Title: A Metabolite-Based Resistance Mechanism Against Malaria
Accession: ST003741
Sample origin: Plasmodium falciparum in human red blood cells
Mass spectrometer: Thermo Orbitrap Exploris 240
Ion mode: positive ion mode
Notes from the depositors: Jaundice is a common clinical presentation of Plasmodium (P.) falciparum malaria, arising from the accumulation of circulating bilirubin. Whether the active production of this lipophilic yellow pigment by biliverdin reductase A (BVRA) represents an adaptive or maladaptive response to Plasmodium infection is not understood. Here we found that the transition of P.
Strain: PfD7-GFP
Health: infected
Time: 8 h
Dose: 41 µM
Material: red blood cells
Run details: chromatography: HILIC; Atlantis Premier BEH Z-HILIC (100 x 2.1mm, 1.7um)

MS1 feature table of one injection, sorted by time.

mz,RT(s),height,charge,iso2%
348.0246,658,7.3e4,-,-
135.0664,658,6.8e4,-,-
386.1586,658,5.6e4,-,-
642.1304,658,5.2e4,-,-
162.1122,658,5.1e4,-,-
524.2818,658,4.9e4,-,-
226.1297,658,4.0e4,-,-
130.1589,659,3.3e5,-,-
192.0240,659,2.3e5,-,-
352.0305,659,2.1e5,1,-
333.0600,659,1.6e5,1,-
374.0124,659,1.5e5,-,-
373.0147,659,1.5e5,-,-
263.0823,659,1.2e5,-,-
231.0971,659,7.8e4,-,-
480.1129,659,7.7e4,-,-
258.1097,659,4.9e4,-,-
122.0810,659,4.9e4,-,-
247.1083,659,4.7e4,-,-
295.1132,659,4.6e4,-,-
261.0876,659,4.4e4,-,-
470.9818,659,4.4e4,-,-
431.0273,659,4.3e4,-,-
381.0789,659,4.1e4,-,-
170.0421,659,4.0e4,-,-
198.1598,659,3.9e4,-,-
186.0160,659,3.8e4,-,-
233.1605,660,2.0e5,1,-
146.1650,660,1.7e5,1,-
147.0763,660,1.4e5,-,-
168.0686,660,5.3e4,-,-
252.1438,661,7.0e4,-,-
245.0063,661,5.7e4,-,-
361.0589,661,4.3e4,-,-
194.1172,662,4.1e5,-,-
374.3008,662,1.5e5,-,-
388.3164,662,4.7e4,-,-
439.1793,662,4.1e4,-,-
470.1087,663,1.1e5,1,-
397.2050,664,7.6e4,1,-
